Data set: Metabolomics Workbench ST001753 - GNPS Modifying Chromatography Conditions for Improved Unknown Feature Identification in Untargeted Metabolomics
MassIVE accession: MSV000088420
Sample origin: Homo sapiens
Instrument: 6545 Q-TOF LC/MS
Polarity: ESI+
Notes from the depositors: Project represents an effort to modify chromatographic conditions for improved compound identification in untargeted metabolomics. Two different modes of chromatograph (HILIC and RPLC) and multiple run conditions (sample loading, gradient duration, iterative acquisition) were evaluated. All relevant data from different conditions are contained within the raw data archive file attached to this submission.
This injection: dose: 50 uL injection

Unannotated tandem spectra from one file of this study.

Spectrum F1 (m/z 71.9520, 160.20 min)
strong (>30%): 71.9517 55.9351 57.0578 55.0543 44.0504 56.0494
medium (5-30%): 42.0342 53.9668
weak (<5%): 70.0653 41.8911

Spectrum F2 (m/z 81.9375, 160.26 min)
strong (>30%): 41.0381 55.0551 68.9511 80.0575
medium (5-30%): 55.9345

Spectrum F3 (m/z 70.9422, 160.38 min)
strong (>30%): 53.9394
medium (5-30%): 70.9419 43.0544 44.0603 55.9340 42.0329

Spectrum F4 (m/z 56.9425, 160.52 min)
strong (>30%): 56.9425
weak (<5%): 41.0382 42.0346

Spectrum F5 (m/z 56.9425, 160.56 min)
strong (>30%): 55.9347
medium (5-30%): 56.9423 56.9647
weak (<5%): 56.0500 57.0534 57.0763

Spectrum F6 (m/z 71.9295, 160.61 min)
strong (>30%): 57.0577 55.9352 42.0345 55.0545 56.0501 71.9290
medium (5-30%): 53.0390 44.0496 70.0643 62.4838

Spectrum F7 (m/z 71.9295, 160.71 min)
strong (>30%): 57.0581 55.9345 55.0550 42.0345 71.9297 56.0501
medium (5-30%): 55.9573 44.0496 70.0641 53.0387

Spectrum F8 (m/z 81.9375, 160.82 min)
strong (>30%): 40.9882 42.0425 67.0423 56.0123
medium (5-30%): 56.9632

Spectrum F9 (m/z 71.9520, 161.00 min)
strong (>30%): 71.9515 57.0581 55.9346 55.0544 42.0342
medium (5-30%): 44.0498 56.0496 41.4688
weak (<5%): 56.6642 42.2600

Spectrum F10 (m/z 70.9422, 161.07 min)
strong (>30%): 70.9426 53.9393
medium (5-30%): 55.9342
weak (<5%): 56.0495

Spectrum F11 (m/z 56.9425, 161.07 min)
strong (>30%): 56.9423
medium (5-30%): 42.0336

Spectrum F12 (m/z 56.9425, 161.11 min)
strong (>30%): 56.9418
weak (<5%): 42.0340

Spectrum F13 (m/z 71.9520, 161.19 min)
strong (>30%): 57.0577 71.9519 56.0498 55.9343 44.0500 55.0544
medium (5-30%): 42.0340 55.9570 53.0391 44.0135

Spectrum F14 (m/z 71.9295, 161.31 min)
strong (>30%): 55.9348 55.0546 56.0493 57.0573 71.9297
medium (5-30%): 42.0344 44.0493 55.9569
weak (<5%): 56.1675 55.0837

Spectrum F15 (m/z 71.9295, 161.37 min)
strong (>30%): 57.0576 71.9293 42.0339 55.9347
medium (5-30%): 55.0553 53.9398 43.0425 41.0381 42.0783
weak (<5%): 44.0493

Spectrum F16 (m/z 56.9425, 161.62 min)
strong (>30%): 56.9427
medium (5-30%): 42.0338
weak (<5%): 41.0279

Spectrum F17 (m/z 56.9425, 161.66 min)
strong (>30%): 55.9348
medium (5-30%): 56.9413 56.9652
weak (<5%): 56.0497 57.0510

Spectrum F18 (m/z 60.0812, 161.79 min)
strong (>30%): 44.0498 45.0577
medium (5-30%): 43.0186 60.0809 42.0347
weak (<5%): 45.0194 45.0822

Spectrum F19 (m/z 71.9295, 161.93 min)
strong (>30%): 57.0584 42.0347 71.9295 56.0502 55.9348
medium (5-30%): 44.0496 44.0567 55.0547 53.0399
weak (<5%): 69.9379

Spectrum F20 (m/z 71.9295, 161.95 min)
strong (>30%): 57.0575 55.9347 55.0543 56.0494 42.0350 71.9298
medium (5-30%): 55.9566 44.0495 70.0617
weak (<5%): 43.0188

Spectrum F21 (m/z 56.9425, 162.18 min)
strong (>30%): 55.9347
medium (5-30%): 56.9423 56.9650
weak (<5%): 56.0497 57.0156

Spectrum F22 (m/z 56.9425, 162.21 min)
strong (>30%): 55.9346
medium (5-30%): 56.9426 56.9646
weak (<5%): 57.0528

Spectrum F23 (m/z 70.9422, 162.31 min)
strong (>30%): 70.9416 53.9392 55.9343 43.0302
medium (5-30%): 42.9849
weak (<5%): 56.0509 40.6774 55.5597 43.0593

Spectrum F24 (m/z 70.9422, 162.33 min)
strong (>30%): 70.9420 53.9396 55.9346
medium (5-30%): 44.0500

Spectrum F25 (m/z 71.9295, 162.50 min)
strong (>30%): 55.0550 55.9345 57.0579 56.0494 71.9291 44.0497 42.0348
medium (5-30%): 70.0655 55.0356 45.0326

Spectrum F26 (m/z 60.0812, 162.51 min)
strong (>30%): 44.0502 45.0578
medium (5-30%): 43.0177 60.0811 42.0348

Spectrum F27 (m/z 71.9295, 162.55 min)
strong (>30%): 71.9300 57.0582 55.9346 56.0490 42.0347
medium (5-30%): 44.0495 55.0549 53.0390 44.0136
weak (<5%): 56.0716

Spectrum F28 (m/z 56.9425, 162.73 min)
strong (>30%): 55.9346
medium (5-30%): 56.9425 56.9645
weak (<5%): 56.0491

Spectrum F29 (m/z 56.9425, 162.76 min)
strong (>30%): 56.9420
weak (<5%): 42.0342

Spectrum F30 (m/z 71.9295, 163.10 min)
strong (>30%): 71.9290 55.0538 57.0581 55.9345 42.0345 56.0494
medium (5-30%): 44.0499 55.9582 43.0562
weak (<5%): 42.3378

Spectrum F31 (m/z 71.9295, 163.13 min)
strong (>30%): 42.0337 57.0573 55.0541 71.9295 55.9347
medium (5-30%): 56.0490 44.0499 53.0383 40.3615
weak (<5%): 40.0851

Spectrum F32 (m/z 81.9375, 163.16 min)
strong (>30%): 56.9655 41.0268
medium (5-30%): 42.0327 40.9862 80.0476 67.0424
weak (<5%): 56.9907

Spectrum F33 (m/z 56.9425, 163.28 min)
strong (>30%): 55.9347
medium (5-30%): 56.9421 56.9651
weak (<5%): 57.0559

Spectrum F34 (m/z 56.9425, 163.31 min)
strong (>30%): 55.9348
medium (5-30%): 56.9414 56.9653
weak (<5%): 56.0497

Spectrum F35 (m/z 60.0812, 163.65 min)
strong (>30%): 44.0500 60.0812
medium (5-30%): 45.0580 43.0176
weak (<5%): 45.2158

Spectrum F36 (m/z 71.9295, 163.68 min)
strong (>30%): 71.9296 57.0581 42.0341 56.0496 55.0542 55.9344
medium (5-30%): 44.0496 43.9526 53.0391 55.9566

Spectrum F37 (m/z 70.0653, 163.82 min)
strong (>30%): 70.0652 41.0414
medium (5-30%): 43.0554
weak (<5%): 41.0639 54.0366

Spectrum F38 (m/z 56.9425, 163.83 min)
strong (>30%): 56.9427
weak (<5%): 42.0358 41.0271

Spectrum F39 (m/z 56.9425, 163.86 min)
strong (>30%): 56.9411
medium (5-30%): 42.0335
weak (<5%): 41.0271

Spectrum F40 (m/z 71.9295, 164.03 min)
strong (>30%): 57.0579 71.9294
medium (5-30%): 42.0341 55.0541 55.9344 56.0501 55.9562
weak (<5%): 70.0656 40.1601

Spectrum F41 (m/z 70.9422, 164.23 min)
strong (>30%): 53.9391 70.9418
medium (5-30%): 41.0386 42.9847 43.0169
weak (<5%): 53.0383 54.0792

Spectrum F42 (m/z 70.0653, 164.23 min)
strong (>30%): 70.0671
medium (5-30%): 43.0547 41.0394 68.0490 55.9578 44.0497

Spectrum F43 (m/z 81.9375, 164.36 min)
strong (>30%): 67.0411 53.9389 53.0382 54.9459
medium (5-30%): 53.9537

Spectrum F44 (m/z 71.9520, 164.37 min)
strong (>30%): 57.0575 55.0542 42.0344 71.9521 44.0507 56.0498 55.9343
weak (<5%): 43.0420 55.0941 55.1870

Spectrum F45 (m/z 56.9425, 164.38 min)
strong (>30%): 56.9415
weak (<5%): 42.0233 45.0358

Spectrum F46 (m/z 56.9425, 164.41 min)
strong (>30%): 56.9426
medium (5-30%): 42.0353

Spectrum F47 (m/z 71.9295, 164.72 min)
strong (>30%): 57.0580 56.0496 42.0343 55.0546 71.9292
medium (5-30%): 55.9351 44.0499 43.0180 57.1823
weak (<5%): 55.0869

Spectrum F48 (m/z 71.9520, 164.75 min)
strong (>30%): 57.0582 42.0344 71.9527
medium (5-30%): 55.0546 55.9353 56.0489 41.0383 55.9564 40.0259 43.0540

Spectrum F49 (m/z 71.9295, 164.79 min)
strong (>30%): 55.9349 57.0579 56.0501 42.0339 71.9291 44.0500 55.0548
medium (5-30%): 55.9572 70.0634
weak (<5%): 56.0923

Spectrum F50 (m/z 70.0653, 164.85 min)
strong (>30%): 70.0651
medium (5-30%): 56.9344
weak (<5%): 55.9337 43.0534 68.0486 56.9501

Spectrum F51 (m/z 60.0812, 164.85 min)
strong (>30%): 44.0501 43.0183
medium (5-30%): 45.0571
weak (<5%): 60.0808 44.0753 42.0335 43.0422

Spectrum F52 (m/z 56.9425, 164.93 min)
strong (>30%): 55.9347
medium (5-30%): 56.9420 56.9649
weak (<5%): 56.0500

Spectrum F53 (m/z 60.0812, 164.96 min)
strong (>30%): 44.0499 60.0808
medium (5-30%): 43.0186 42.0340 45.0578 49.9878
weak (<5%): 44.0884

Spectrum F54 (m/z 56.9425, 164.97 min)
strong (>30%): 55.9346
medium (5-30%): 56.9419 56.9646
weak (<5%): 56.0502

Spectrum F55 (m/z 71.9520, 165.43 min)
strong (>30%): 71.9517 57.0577 56.0492 55.0548 55.9343
medium (5-30%): 42.0345 44.0490 55.9567 43.0539
weak (<5%): 53.0397

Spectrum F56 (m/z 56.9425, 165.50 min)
strong (>30%): 55.9346
medium (5-30%): 56.9422 56.9650
weak (<5%): 56.0488

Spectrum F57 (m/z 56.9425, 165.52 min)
strong (>30%): 56.9421
medium (5-30%): 42.0340

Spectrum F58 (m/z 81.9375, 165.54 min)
strong (>30%): 67.0415
medium (5-30%): 42.0332 55.0505
weak (<5%): 79.9448

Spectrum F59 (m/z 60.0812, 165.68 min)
strong (>30%): 45.0578 44.0502 43.0185
medium (5-30%): 42.0337 60.0815
weak (<5%): 44.4402 50.0428 44.1028 45.0894 42.0574

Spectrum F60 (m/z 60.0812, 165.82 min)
strong (>30%): 44.0500
medium (5-30%): 42.0345 45.0575 43.0181
weak (<5%): 53.5953 60.0808 44.9800 44.0124 45.0217
